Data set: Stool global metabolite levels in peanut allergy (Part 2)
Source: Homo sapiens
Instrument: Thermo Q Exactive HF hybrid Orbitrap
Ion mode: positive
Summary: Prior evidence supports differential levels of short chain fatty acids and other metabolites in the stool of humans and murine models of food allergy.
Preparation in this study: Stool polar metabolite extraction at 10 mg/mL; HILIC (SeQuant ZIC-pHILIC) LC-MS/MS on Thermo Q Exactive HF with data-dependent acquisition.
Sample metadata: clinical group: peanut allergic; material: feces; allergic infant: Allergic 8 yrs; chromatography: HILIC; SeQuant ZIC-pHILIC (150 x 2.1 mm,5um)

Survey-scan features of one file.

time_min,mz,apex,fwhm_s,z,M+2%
5.38,132.102,3.3e5,31,-,-
5.38,212.103,3.0e5,30,-,-
5.38,255.133,2.7e5,19,-,-
5.38,263.104,2.5e5,19,-,-
5.38,148.097,2.4e5,33,-,-
5.38,225.122,2.4e5,18,-,-
5.38,213.099,2.3e5,26,-,-
5.38,139.050,1.8e5,28,-,-
5.38,123.989,1.8e5,13,-,-
5.38,226.129,1.7e5,22,-,-
5.38,134.082,1.7e5,23,-,-
5.38,252.110,1.6e5,28,-,-
5.38,70.066,1.2e5,22,-,-
5.38,147.077,1.2e5,9,-,-
5.38,118.087,1.2e5,15,-,-
5.38,284.112,1.2e5,12,-,-
5.38,124.367,1.2e5,14,-,-
5.38,239.102,1.1e5,31,-,-
5.38,203.085,1.1e5,28,-,-
5.38,234.087,9.8e4,20,-,-
5.40,204.143,3.2e5,12,1,-
5.40,113.035,2.7e5,13,-,-
5.40,121.051,2.6e5,16,-,-
5.40,187.080,2.2e5,28,-,-
5.40,361.195,2.0e5,43,-,-
5.40,226.071,1.7e5,37,-,-
5.40,207.074,1.5e5,15,-,-
5.40,227.122,1.5e5,32,-,-
5.40,274.177,1.5e5,15,-,-
5.40,247.128,1.3e5,23,-,-
5.40,214.091,1.3e5,20,-,-
5.40,123.713,1.3e5,14,-,-
5.40,227.128,1.2e5,12,-,-
5.40,237.098,1.1e5,18,-,-
5.40,96.045,1.1e5,11,-,-
5.40,291.154,1.1e5,8,-,-
5.40,277.117,1.1e5,31,-,-
5.40,100.076,1.1e5,20,-,-
5.40,200.112,1.0e5,9,-,-
5.40,288.145,1.0e5,17,-,-
5.42,241.155,5.9e5,27,-,-
5.42,230.102,3.5e5,33,1,-
5.42,234.154,3.2e5,32,-,-
5.42,217.117,2.9e5,42,-,-
5.42,206.093,2.8e5,28,-,-
5.42,152.128,2.8e5,31,-,-
5.42,280.116,2.8e5,32,-,-
5.42,196.097,2.4e5,27,-,-
5.42,166.087,2.1e5,19,-,-
5.42,225.095,2.0e5,15,-,-
5.42,354.282,1.9e5,15,-,-
5.42,364.267,1.8e5,21,-,-
5.42,369.223,1.7e5,13,-,-
5.42,211.108,1.6e5,16,-,-
5.42,156.066,1.5e5,4,-,-
5.42,320.112,1.5e5,22,-,-
5.42,326.209,1.5e5,14,-,-
5.42,229.081,1.5e5,4,-,-
5.42,263.150,1.4e5,39,-,-
5.42,394.197,1.3e5,5,-,-
5.42,201.112,1.2e5,12,-,-
5.42,347.244,1.2e5,15,-,-
5.42,257.150,1.2e5,11,-,-
5.42,251.088,1.1e5,19,-,-
5.42,195.077,1.1e5,11,-,-
5.42,270.144,1.0e5,28,-,-
5.42,282.143,1.0e5,13,-,-
5.42,316.187,9.9e4,13,-,-
5.42,303.145,9.8e4,14,-,-
5.44,241.117,4.1e5,24,-,-
5.44,126.046,3.6e5,22,-,-
5.44,197.129,2.7e5,24,-,-
5.44,163.043,2.6e5,23,-,-
5.44,140.071,2.0e5,11,-,-
5.44,174.076,1.9e5,12,-,-
5.44,361.198,1.9e5,32,-,-
5.44,250.109,1.9e5,29,-,-
5.44,216.123,1.7e5,40,-,-
5.44,207.102,1.3e5,12,-,-
5.44,206.103,1.2e5,12,-,-
5.44,124.058,1.2e5,13,-,-
5.44,79.042,1.2e5,19,-,-
5.44,242.101,1.2e5,13,-,-
5.44,351.175,1.0e5,9,-,-
5.46,299.133,6.6e5,32,-,-
5.46,241.154,4.9e5,27,1,-
5.46,164.071,3.5e5,23,-,-
5.46,190.144,3.0e5,9,-,-
5.46,253.119,1.6e5,36,-,-
5.46,263.148,1.3e5,24,-,-
5.46,111.056,1.2e5,11,-,-
5.46,79.042,1.1e5,24,-,-
5.46,190.127,1.0e5,14,-,-
5.49,234.134,3.3e5,42,-,-
5.49,204.086,2.4e5,11,-,-
5.49,123.990,2.3e5,15,-,-
5.49,253.117,1.7e5,54,-,-
5.49,174.149,1.6e5,11,-,-
5.49,472.245,1.6e5,9,-,-
5.49,198.077,1.5e5,15,-,-
5.49,229.082,1.4e5,12,-,-
5.49,238.119,1.3e5,8,-,-
5.49,123.737,1.2e5,17,-,-
5.49,129.066,1.1e5,14,-,-
5.49,365.191,1.0e5,39,-,-
5.49,124.343,9.8e4,13,-,-
5.51,125.037,5.7e5,20,1,-
5.51,204.087,3.0e5,27,-,-
5.51,147.064,2.8e5,14,-,-
5.51,242.114,1.5e5,38,-,-
5.51,211.108,1.4e5,16,-,-
5.51,209.092,1.4e5,16,-,-
5.51,308.154,1.3e5,17,-,-
5.51,271.127,1.3e5,57,-,-
5.53,241.119,4.5e5,24,1,-
5.53,206.081,3.0e5,18,-,-
5.53,197.093,2.9e5,23,-,-
5.53,219.133,2.7e5,7,-,-
5.53,243.133,2.3e5,99,-,-
5.53,138.055,2.0e5,12,-,-
5.53,86.097,1.7e5,19,-,-
5.53,222.134,1.6e5,10,-,-
5.53,241.091,1.4e5,20,-,-
5.53,130.087,1.4e5,10,-,-
5.53,139.018,1.4e5,13,-,-
5.53,280.128,1.3e5,21,-,-
5.53,334.195,1.3e5,5,-,-
5.53,230.139,1.2e5,24,-,-
5.53,183.102,1.1e5,13,-,-
5.53,97.077,1.1e5,12,-,-
5.53,246.074,1.1e5,13,-,-
5.53,175.059,1.0e5,16,-,-
5.55,248.150,6.0e5,28,1,-
5.55,212.103,3.3e5,31,-,-
5.55,277.110,3.2e5,27,1,-
5.55,123.712,2.8e5,16,-,-
5.55,124.369,2.5e5,21,-,-
5.55,119.061,2.1e5,23,-,-
5.55,148.097,2.1e5,16,-,-
5.55,150.055,2.0e5,21,-,-
5.55,216.124,1.9e5,44,-,-
5.55,184.097,1.7e5,15,-,-
5.55,216.086,1.1e5,31,-,-
5.55,118.066,1.0e5,20,-,-
5.57,248.148,5.2e5,43,1,-
5.57,124.054,2.5e5,21,-,-
5.57,231.133,1.3e5,36,-,-
5.57,354.287,1.3e5,13,-,-
5.60,277.112,2.5e5,35,-,-
5.60,242.112,1.9e5,36,-,-
5.60,207.075,1.5e5,8,-,-
5.60,215.051,1.5e5,19,-,-
5.60,192.114,1.3e5,22,-,-
5.60,102.056,1.1e5,11,-,-
5.62,133.098,6.6e5,17,-,-
5.62,135.102,4.1e5,50,-,-
5.62,95.061,3.0e5,19,-,-
5.62,255.133,2.7e5,19,-,-
5.62,377.147,2.6e5,26,-,-
5.62,164.071,2.1e5,11,-,-
5.62,227.128,1.5e5,13,-,-
5.62,117.055,1.3e5,21,-,-
5.62,131.071,1.3e5,20,-,-
5.64,176.092,6.8e5,27,-,-
5.64,174.055,6.7e5,27,-,-
5.64,222.080,3.4e5,21,-,-
5.64,197.092,2.3e5,30,-,-
5.64,140.035,1.9e5,12,-,-
5.64,143.082,1.6e5,5,-,-
5.64,197.129,1.6e5,12,-,-
5.64,141.066,1.6e5,19,-,-
5.64,192.017,1.5e5,24,-,-
5.64,137.071,1.3e5,20,-,-
5.64,326.209,1.2e5,16,-,-
5.66,186.124,5.0e5,20,1,-
5.66,146.981,4.0e5,30,-,-
5.66,190.144,3.9e5,29,-,-
5.66,227.103,2.3e5,25,-,-
5.66,238.108,1.9e5,17,-,-
5.66,138.055,1.5e5,14,-,-
5.66,200.128,1.3e5,18,-,-
5.66,264.221,1.3e5,12,-,-
5.66,144.102,1.1e5,26,-,-
5.66,208.100,1.0e5,22,-,-
5.66,154.061,1.0e5,8,-,-
5.68,206.082,3.8e5,27,-,-
5.68,280.138,3.3e5,35,-,-
5.68,377.144,2.9e5,24,1,-
5.68,139.018,1.4e5,51,-,-
5.68,180.160,1.2e5,31,-,-
5.68,331.199,1.2e5,23,-,-
5.68,308.157,1.1e5,10,-,-
5.71,274.175,1.3e5,21,-,-
5.71,254.102,1.2e5,19,-,-
5.73,221.096,3.9e5,23,-,-
5.73,213.099,2.7e5,83,-,-
5.73,239.114,2.1e5,14,-,-
5.73,86.097,2.0e5,23,-,-
5.73,137.071,1.3e5,22,-,-
5.73,171.085,1.1e5,25,-,-
5.73,152.071,1.0e5,9,-,-
5.73,177.124,9.9e4,6,-,-
5.75,233.128,3.5e5,4,-,-
5.75,84.045,2.4e5,16,-,-
5.75,237.120,2.0e5,14,-,-
5.75,251.138,1.8e5,22,-,-
5.75,186.096,1.5e5,15,-,-
5.75,152.035,1.4e5,18,-,-
5.75,301.117,1.4e5,27,-,-
5.75,210.113,1.1e5,23,-,-
5.75,360.214,1.1e5,43,-,-
5.75,72.081,1.1e5,15,-,-
5.75,237.086,1.1e5,27,-,-
5.75,254.104,1.0e5,17,-,-
5.78,230.158,6.8e5,21,1,-
5.78,156.085,3.0e5,30,-,-
5.78,140.035,1.6e5,8,-,-
5.78,142.087,1.3e5,17,-,-
5.78,209.092,1.3e5,13,-,-
5.78,301.114,1.3e5,22,-,-
5.78,251.107,1.2e5,39,-,-
5.78,70.066,1.2e5,19,-,-
5.80,218.139,5.8e5,45,-,-
5.80,227.102,2.5e5,19,-,-
5.80,154.061,2.4e5,9,-,-
5.80,218.102,2.3e5,29,-,-
5.80,213.087,2.1e5,14,-,-
5.80,216.087,2.1e5,29,-,-
5.80,156.999,1.8e5,17,-,-
5.80,286.175,1.7e5,42,-,-
5.80,150.092,1.2e5,19,-,-
5.80,225.062,1.0e5,8,-,-
5.80,208.101,9.8e4,11,-,-
5.83,143.082,3.9e5,17,-,-
5.83,169.061,3.8e5,20,-,-
5.83,241.117,3.4e5,11,-,-
5.83,264.068,1.9e5,10,-,-
5.83,237.122,1.8e5,26,-,-
5.83,225.085,1.7e5,12,-,-
5.83,194.085,1.4e5,65,-,-
5.83,157.086,1.1e5,27,-,-
5.85,256.118,4.7e5,42,1,-
5.85,247.138,2.1e5,34,-,-
5.85,160.061,1.4e5,8,-,-
5.85,320.180,1.1e5,25,-,-
5.87,200.128,2.6e5,34,-,-
5.87,218.092,1.6e5,17,-,-
5.87,286.177,1.5e5,19,-,-
5.87,209.092,1.5e5,11,-,-
5.87,210.113,1.5e5,18,-,-
5.87,105.043,1.4e5,11,-,-
5.87,117.066,1.3e5,17,-,-
5.87,239.103,1.2e5,23,-,-
5.87,222.134,1.0e5,9,-,-
5.89,226.119,2.9e5,33,-,-
5.89,221.096,2.7e5,11,-,-
5.89,264.220,2.3e5,19,-,-
5.89,247.145,2.0e5,25,-,-
5.89,132.102,1.9e5,37,-,-
5.89,282.142,1.8e5,53,-,-
5.89,228.122,1.3e5,38,-,-
5.89,296.159,1.1e5,19,-,-
5.91,178.090,5.7e5,22,-,-
5.91,233.129,5.0e5,19,-,-
5.91,150.078,4.5e5,23,-,-
5.91,256.119,4.2e5,11,-,-
5.91,171.150,2.0e5,45,-,-
5.91,216.087,1.8e5,28,-,-
5.91,218.093,1.5e5,16,-,-
5.91,255.133,1.5e5,23,-,-
5.91,167.082,1.3e5,12,-,-
5.91,360.211,1.3e5,31,-,-
5.91,312.153,1.2e5,21,-,-
5.93,187.108,3.3e5,25,-,-
5.93,241.117,3.3e5,14,-,-
5.93,204.106,2.7e5,15,-,-
5.93,227.103,1.9e5,26,-,-
5.93,247.143,1.8e5,25,-,-
5.93,239.140,1.3e5,42,-,-
5.93,174.149,1.1e5,14,-,-
5.96,234.133,3.6e5,75,-,-
5.96,228.087,3.5e5,19,-,-
5.96,152.071,2.2e5,22,-,-
5.96,116.053,2.1e5,15,-,-
5.96,225.086,1.6e5,20,-,-
5.96,150.113,1.6e5,12,-,-
5.96,269.151,1.5e5,37,-,-
5.96,126.055,1.5e5,10,-,-
5.96,160.061,1.3e5,8,-,-
5.96,150.092,1.3e5,11,-,-
5.96,294.255,1.3e5,34,-,-
5.96,90.092,1.2e5,18,-,-
5.96,100.040,1.1e5,10,-,-
5.96,224.102,1.1e5,27,-,-
5.96,258.096,9.9e4,15,-,-
5.99,208.064,5.4e5,23,-,-
5.99,134.027,4.4e5,6,-,-
5.99,170.093,1.8e5,19,-,-
5.99,182.118,1.7e5,20,-,-
6.01,271.163,2.8e5,41,-,-
6.01,162.021,1.3e5,17,-,-
6.01,222.087,1.2e5,30,-,-
6.03,268.105,5.3e5,22,1,-
6.03,271.160,2.9e5,36,-,-
6.03,248.150,2.8e5,14,-,-
6.03,218.103,2.6e5,46,-,-
6.03,264.066,2.5e5,18,-,-
6.03,276.109,2.5e5,5,-,-
6.03,148.043,1.8e5,15,-,-
6.03,248.184,1.2e5,6,-,-
6.03,224.038,1.2e5,11,-,-
6.05,269.089,2.2e5,22,-,-
6.05,88.022,2.1e5,19,-,-
6.05,226.082,1.3e5,29,-,-
6.05,195.077,1.0e5,15,-,-
6.07,142.087,1.2e5,8,-,-
6.07,289.141,9.8e4,12,-,-
6.09,268.103,4.8e5,19,1,-
6.09,236.113,3.6e5,7,-,-
6.09,228.087,3.1e5,8,-,-
6.09,220.179,1.6e5,11,-,-
6.09,228.124,1.5e5,21,-,-
6.09,150.078,1.5e5,7,-,-
6.09,256.083,1.4e5,24,-,-
6.09,148.043,1.4e5,11,-,-
6.09,305.126,1.2e5,23,-,-
6.09,266.104,1.1e5,34,-,-
6.12,279.135,3.7e5,34,-,-
6.12,257.112,3.5e5,26,-,-
6.12,213.099,2.4e5,9,-,-
6.12,153.066,1.6e5,21,-,-
6.12,251.105,1.2e5,30,-,-
6.12,320.183,1.2e5,17,-,-
6.12,189.096,1.2e5,14,-,-
6.12,72.082,1.1e5,11,-,-
6.14,134.027,6.3e5,16,-,-
6.14,257.114,4.0e5,24,1,-
6.14,90.056,3.1e5,20,-,-
6.14,184.097,2.7e5,20,-,-
6.14,180.066,2.4e5,31,-,-
6.14,118.087,2.4e5,42,-,-
6.14,155.054,2.2e5,24,-,-
6.14,294.252,1.7e5,25,-,-
6.14,254.124,1.6e5,35,-,-
6.14,201.124,1.6e5,23,-,-
6.14,289.138,1.5e5,16,-,-
6.14,226.069,1.3e5,22,-,-
6.14,255.135,1.2e5,31,-,-
6.14,222.088,1.1e5,16,-,-
6.14,224.104,1.0e5,15,-,-
6.14,277.108,9.9e4,15,-,-
6.17,213.087,4.4e5,28,-,-
6.17,305.148,2.6e5,28,-,-
6.17,243.134,2.2e5,29,-,-
6.17,269.087,2.1e5,22,-,-
6.17,214.091,1.7e5,32,-,-
6.17,305.123,1.6e5,24,-,-
6.17,238.070,1.3e5,28,-,-
6.17,300.154,1.2e5,46,-,-
6.19,241.117,2.4e5,16,-,-
6.19,200.129,1.6e5,11,-,-
6.19,261.163,1.5e5,25,-,-
6.19,167.084,1.5e5,17,-,-
6.19,208.118,1.5e5,28,-,-
6.19,254.122,1.5e5,44,-,-
6.19,248.113,1.4e5,36,-,-
6.19,238.072,1.2e5,28,-,-
6.19,209.065,1.1e5,15,-,-
6.21,187.083,6.3e5,16,-,-
6.21,230.159,1.7e5,22,-,-
6.21,176.038,1.6e5,19,-,-
6.21,81.045,1.1e5,8,-,-
6.23,180.102,6.1e5,28,-,-
6.23,328.137,5.5e5,31,1,-
6.23,305.151,2.7e5,21,1,-
6.23,191.103,2.5e5,17,-,-
6.23,173.092,2.0e5,12,-,-
6.23,232.117,1.9e5,23,-,-
6.23,126.055,1.8e5,23,-,-
6.23,246.171,1.7e5,33,-,-
6.23,300.157,1.6e5,23,-,-
6.23,251.101,1.5e5,21,-,-
6.23,226.107,1.4e5,36,-,-
6.23,269.148,1.3e5,45,-,-
6.23,178.070,1.3e5,16,-,-
6.23,229.144,1.2e5,16,-,-
6.23,173.044,1.2e5,15,-,-
6.23,139.050,1.1e5,19,-,-
6.23,72.082,1.1e5,8,-,-
6.25,182.082,4.1e5,30,-,-
6.25,220.061,3.1e5,14,-,-
6.25,243.102,2.5e5,26,-,-
6.25,290.170,2.0e5,58,-,-
6.25,182.027,1.8e5,20,-,-
6.25,205.090,1.5e5,23,-,-
6.25,198.077,1.5e5,42,-,-
6.25,408.236,1.3e5,24,-,-
6.25,246.169,1.2e5,38,-,-
6.25,168.043,1.2e5,19,-,-
6.25,262.120,1.1e5,13,-,-
